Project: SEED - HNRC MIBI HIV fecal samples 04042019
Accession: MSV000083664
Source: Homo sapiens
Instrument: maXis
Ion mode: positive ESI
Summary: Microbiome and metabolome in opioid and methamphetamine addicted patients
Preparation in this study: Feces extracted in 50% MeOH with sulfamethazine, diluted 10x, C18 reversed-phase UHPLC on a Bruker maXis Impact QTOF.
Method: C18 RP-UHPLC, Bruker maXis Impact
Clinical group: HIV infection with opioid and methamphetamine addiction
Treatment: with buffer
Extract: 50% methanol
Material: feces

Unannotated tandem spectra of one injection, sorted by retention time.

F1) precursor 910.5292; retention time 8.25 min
207.0901:3 235.0973:5 307.1752:3 418.2188:3 419.2325:5 447.2662:3 473.2677:4 474.2937:3 475.3087:4 493.3131:12 516.2630:3 676.4327:4 798.4636:3 853.5125:45 854.5167:36 855.5182:10 856.5132:7 867.5278:4 882.5253:47 883.5264:28 884.5177:6 910.5332:100

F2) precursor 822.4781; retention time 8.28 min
207.0911:4 405.2629:17 566.5525:3 588.3874:5 765.4551:33 766.4604:31 767.4689:9 779.4698:8 780.4653:5 794.4719:74 795.4748:46 796.4806:12 822.4762:100

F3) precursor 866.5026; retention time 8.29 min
148.0223:5 387.2557:5 431.2763:7 474.2920:5 809.4838:43 810.4905:27 811.4951:22 838.5039:57 839.5039:39 840.5092:20 866.5005:100

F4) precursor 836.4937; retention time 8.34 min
207.0919:2 285.1371:6 300.1497:4 328.1522:2 415.2003:7 416.2017:2 430.2110:2 458.2203:2 576.3935:3 577.3883:2 585.3730:2 678.4244:21 679.4256:10 680.4374:2 706.4325:23 707.4365:13 708.4310:3 736.4446:2 752.4324:2 808.4866:5 834.5523:2 836.4946:100

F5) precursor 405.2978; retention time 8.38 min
293.1404:39 321.2109:73 339.2215:100 360.3279:36

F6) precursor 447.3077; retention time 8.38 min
163.1120:34 165.0914:46 187.0315:24 344.0500:61 362.0634:29 430.1196:28 447.3075:100

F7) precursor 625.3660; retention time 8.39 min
477.9898:5 540.0054:11 622.0291:100 623.0314:26

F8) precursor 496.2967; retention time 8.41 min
80.9484:13 140.0724:6 165.0938:5 256.2689:5 381.2953:10 436.2451:5 493.3140:100 494.3173:50 496.2995:35

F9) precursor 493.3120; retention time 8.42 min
90.9794:3 117.0570:3 362.1869:3 493.3154:100

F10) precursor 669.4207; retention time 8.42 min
245.2318:3 282.2878:3 327.2259:5 436.2415:6 494.5003:5 667.3991:6 669.4179:100

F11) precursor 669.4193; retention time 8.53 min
128.9556:4 137.0125:3 494.4991:4 495.4927:3 667.3958:6 669.4189:100

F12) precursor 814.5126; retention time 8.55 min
207.0898:42 208.0969:18 235.0974:46 237.1136:29 261.1129:21 345.2089:35 425.2932:51 426.3005:30 469.3310:39 507.3369:99 508.3432:27 535.3443:100 536.3466:36 552.5345:80 553.5406:20 613.3759:55 614.3751:36 684.4445:52 685.4548:25 730.4544:36 731.4533:18 796.5008:19

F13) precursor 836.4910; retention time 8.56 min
179.0856:6 271.1330:15 272.1411:6 285.1370:11 401.1972:6 401.2643:14 402.2048:7 415.2017:5 518.3486:6 576.3883:11 650.4158:33 651.4272:19 652.4280:9 678.4236:13 706.4380:24 707.4457:13 780.4836:6 781.4852:6 790.4789:8 808.4902:16 809.4867:13 836.4934:100

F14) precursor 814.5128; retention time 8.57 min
207.0930:49 218.0959:18 235.0995:38 237.1132:40 261.1154:33 331.1913:24 345.2077:29 425.2953:56 469.3318:33 507.3384:100 508.3417:37 535.3436:94 536.3452:47 552.5384:62 553.5378:26 613.3742:62 614.3777:20 684.4474:41 685.4489:20 730.4578:28 731.4604:17 796.4942:17

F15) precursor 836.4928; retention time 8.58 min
179.0882:10 271.1332:16 272.1405:13 285.1372:6 401.1954:7 401.2661:11 402.2013:9 402.2684:6 430.2130:7 518.3501:8 574.5150:5 576.3966:12 650.4182:48 651.4227:16 678.4285:9 706.4420:26 707.4589:13 780.4838:6 790.4752:6 808.4846:18 809.4865:7 836.4927:100

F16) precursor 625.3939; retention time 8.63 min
477.9886:5 540.0068:13 558.0173:4 622.0294:100 623.0323:24 625.3927:7

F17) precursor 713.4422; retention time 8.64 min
128.9554:4 282.2758:8 306.2793:77 307.2817:15 313.2737:5 711.4442:12 711.9382:10 713.4436:100

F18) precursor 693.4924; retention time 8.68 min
133.0857:3 184.8878:3 308.3082:3 522.5251:6 690.4217:7 690.9257:3 693.4910:100

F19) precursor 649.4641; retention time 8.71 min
133.0837:2 147.0828:2 211.1386:2 233.1922:2 546.8315:3 645.9190:3 646.3994:7 646.8977:5 647.3963:3 649.4641:100

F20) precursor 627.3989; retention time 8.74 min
525.3295:5 624.0337:32 624.3878:12 624.8916:6 625.0440:9 625.3918:100 627.3981:47

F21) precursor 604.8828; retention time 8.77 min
177.1116:2 184.8885:2 254.2129:4 255.2157:2 352.2498:3 502.8112:6 503.3112:5 581.3597:2 601.3818:2 601.8793:3 602.3705:10 602.8705:8 604.8855:100

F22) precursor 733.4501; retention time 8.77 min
89.0603:7 133.0880:4 184.0720:10 194.0968:7 233.1930:4 237.1139:20 264.2678:4 333.2031:6 433.2360:8 530.3559:4 600.4185:5 703.9261:5 730.9847:4 733.4421:100

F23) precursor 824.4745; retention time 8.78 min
133.0874:6 165.0961:4 166.0889:4 233.1945:6 277.2143:5 566.5515:8 567.5582:5 757.4708:5 792.4686:6 792.9841:7 793.4656:5 800.4854:3 801.4837:5 821.5563:17 822.0078:5 822.4739:4 822.5585:10 824.4731:100

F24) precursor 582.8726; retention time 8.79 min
254.2140:5 480.8001:7 481.3002:8 580.3578:5 580.8597:5 581.3661:84 582.8713:100

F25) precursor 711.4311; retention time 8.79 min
133.0858:4 149.0998:2 165.0936:4 233.1889:5 277.2159:3 282.2755:2 306.2831:13 333.2007:2 407.2105:2 536.5345:4 537.5405:3 538.5339:2 567.5486:2 580.4072:2 681.4117:2 682.4067:2 708.4841:2 708.9500:2 709.4651:3 711.4299:100

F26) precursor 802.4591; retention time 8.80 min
89.0599:2 117.0907:2 121.0647:2 133.0915:2 166.0937:2 209.1125:2 233.1898:7 277.2179:4 539.5294:1 669.4209:2 713.4431:2 714.4501:2 757.4888:2 758.4815:2 770.4578:4 770.9648:3 771.4620:2 799.9865:5 800.4838:4 802.4618:100

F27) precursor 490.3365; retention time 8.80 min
208.0439:13 472.3246:100 473.3285:37 474.3270:9

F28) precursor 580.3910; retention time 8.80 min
254.2125:47 255.2237:20 456.2631:19 480.7957:100 481.2933:45

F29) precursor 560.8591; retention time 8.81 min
254.2131:3 298.2328:5 458.7871:7 459.2845:4 558.3378:5 558.8454:7 559.1306:3 559.3493:3 560.8570:100

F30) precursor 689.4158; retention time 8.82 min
89.0614:1 177.1127:1 233.1902:3 234.1953:1 277.2189:3 289.1721:1 311.1823:1 333.2044:2 377.2302:1 407.2014:1 451.2287:2 495.2485:1 633.1382:1 634.1509:1 659.4001:2 659.9078:1 686.9445:3 687.4305:3 689.4152:100
